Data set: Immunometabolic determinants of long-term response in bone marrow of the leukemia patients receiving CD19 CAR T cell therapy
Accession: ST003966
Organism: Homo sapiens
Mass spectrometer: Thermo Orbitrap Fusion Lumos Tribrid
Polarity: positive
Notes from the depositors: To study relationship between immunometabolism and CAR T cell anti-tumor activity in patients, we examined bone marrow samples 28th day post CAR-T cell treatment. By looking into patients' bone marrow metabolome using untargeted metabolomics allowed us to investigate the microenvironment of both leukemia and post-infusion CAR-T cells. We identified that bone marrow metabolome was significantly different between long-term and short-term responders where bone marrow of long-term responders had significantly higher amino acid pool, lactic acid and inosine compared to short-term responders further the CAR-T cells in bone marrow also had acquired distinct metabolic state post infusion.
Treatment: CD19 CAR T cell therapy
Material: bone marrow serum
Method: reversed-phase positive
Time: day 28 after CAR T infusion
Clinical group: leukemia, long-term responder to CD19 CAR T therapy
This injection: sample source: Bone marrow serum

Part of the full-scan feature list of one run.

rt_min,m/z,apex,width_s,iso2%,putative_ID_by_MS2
0.99,982.7998,7.9e6,4,-,
0.99,669.3718,7.9e6,4,-,
0.99,1016.7939,7.8e6,4,-,
0.99,839.3397,7.8e6,4,-,
0.99,635.3780,7.4e6,4,-,
0.99,907.3270,7.2e6,4,-,
0.99,873.3334,7.1e6,4,-,
0.99,941.3209,6.7e6,4,-,
0.99,975.3146,6.0e6,4,-,
0.99,1246.7614,5.9e6,4,-,
0.99,1050.7864,5.8e6,3,-,
0.99,1009.3084,5.5e6,3,-,
1.00,430.9138,1.6e8,5,3,
1.00,702.8635,1.3e8,4,3,
1.00,634.8762,1.2e8,4,3,
1.00,770.8507,1.2e8,5,4,
1.00,566.8887,1.1e8,5,3,
1.00,838.8378,1.0e8,4,5,
1.00,498.9014,1.0e8,5,3,
1.00,362.9265,9.6e7,6,2,
1.00,294.9392,2.1e7,6,-,
1.00,676.8571,1.7e7,4,-,
1.00,710.8505,1.6e7,4,-,
1.00,718.8376,1.6e7,4,-,
1.00,778.8378,1.4e7,4,-,
1.00,786.8247,1.4e7,4,-,
1.00,650.8502,1.3e7,4,-,
1.00,854.8118,1.3e7,4,-,
1.00,642.8631,1.2e7,4,-,
1.00,582.8627,1.2e7,5,-,
1.00,922.7993,9.5e6,4,-,
1.00,608.8706,9.2e6,4,-,
1.00,703.3654,8.5e6,4,-,
1.00,191.0768,6.9e6,7,-,
1.00,169.0947,6.8e6,6,-,
1.01,226.9517,3.4e8,6,1,
1.01,158.9641,5.7e7,6,-,
1.01,242.9256,3.0e7,4,-,
1.01,446.8878,2.0e7,4,7,
1.01,378.9003,1.6e7,4,-,
1.01,663.8556,1.2e7,2,-,
1.01,514.8751,1.2e7,5,-,
1.01,629.8618,1.1e7,2,-,
1.01,697.8493,1.1e7,2,-,
1.01,731.8430,1.1e7,2,-,
1.01,765.8365,1.0e7,3,-,
1.01,935.8047,6.4e6,2,-,
1.01,671.8435,6.0e6,2,-,
1.01,1003.7932,5.6e6,2,-,
1.02,216.9228,5.8e7,2,-,
1.02,692.8345,3.8e7,2,-,
1.02,624.8474,3.6e7,2,-,
1.02,760.8219,3.5e7,2,-,
1.02,828.8091,2.8e7,2,-,
1.02,352.8976,2.4e7,2,-,
1.02,896.7964,1.6e7,2,-,
1.02,726.8281,6.4e6,2,-,
1.02,794.8151,6.2e6,2,-,
1.03,218.9199,2.0e7,2,-,
1.03,175.1190,1.5e7,3,-,
1.04,147.0764,6.4e7,2,-,Glutamine; C5H10N2O3 [M+H]+
1.04,130.0498,5.3e7,2,-,
1.04,191.0403,3.9e7,2,-,
1.04,169.0583,3.8e7,2,-,
1.04,156.0768,1.1e7,3,-,
1.04,169.9857,7.3e6,2,-,
1.04,150.0138,6.0e6,3,-,
1.04,151.0478,5.7e6,2,-,
1.05,162.1124,2.4e8,3,-,C7H16NO3+
1.06,114.0661,3.7e7,2,-,
1.06,148.0603,1.6e7,3,-,glutamic acid; C5H9NO4 [M+H]+
1.06,192.0242,7.1e6,3,-,
1.06,136.0480,5.8e6,2,-,
1.07,203.0524,1.3e8,3,1,
1.07,258.1099,1.4e7,3,1,C8H21NO6P+
1.07,383.1156,8.0e6,3,2,
1.10,118.0861,8.1e7,3,-,
1.10,129.0657,6.9e6,3,-,
1.11,132.0766,1.2e7,3,1,Creatine; C4H9N3O2 [M+H]+
1.12,146.1175,1.1e7,3,-,C7H16NO2+
1.14,138.0548,5.1e7,2,-,C7H8NO2+
1.15,116.0706,8.8e7,3,-,
1.18,187.0578,1.6e7,3,-,
1.19,130.0862,1.9e7,3,-,C6H12NO2+
1.22,119.0161,5.7e6,3,5,C4H7O2S+
1.23,144.1019,3.6e8,3,-,C7H14NO2+
1.23,145.1048,2.7e7,3,-,
1.23,287.1967,7.8e6,2,-,
1.27,371.1011,1.7e7,30,17,
1.27,355.0699,5.5e6,30,19,
1.32,160.1332,7.4e6,3,-,C8H18NO2+
1.37,126.1364,9.0e8,4,1,
1.37,127.1393,5.2e7,4,1,
1.37,125.1307,1.7e7,3,-,
1.38,148.1184,1.0e7,4,-,
1.39,119.0895,6.6e6,3,-,
1.40,118.0862,1.1e8,3,1,
1.42,186.1126,7.0e6,3,-,C9H16NO3+
1.44,267.0588,5.5e6,2,-,
1.45,139.9821,1.4e7,6,-,
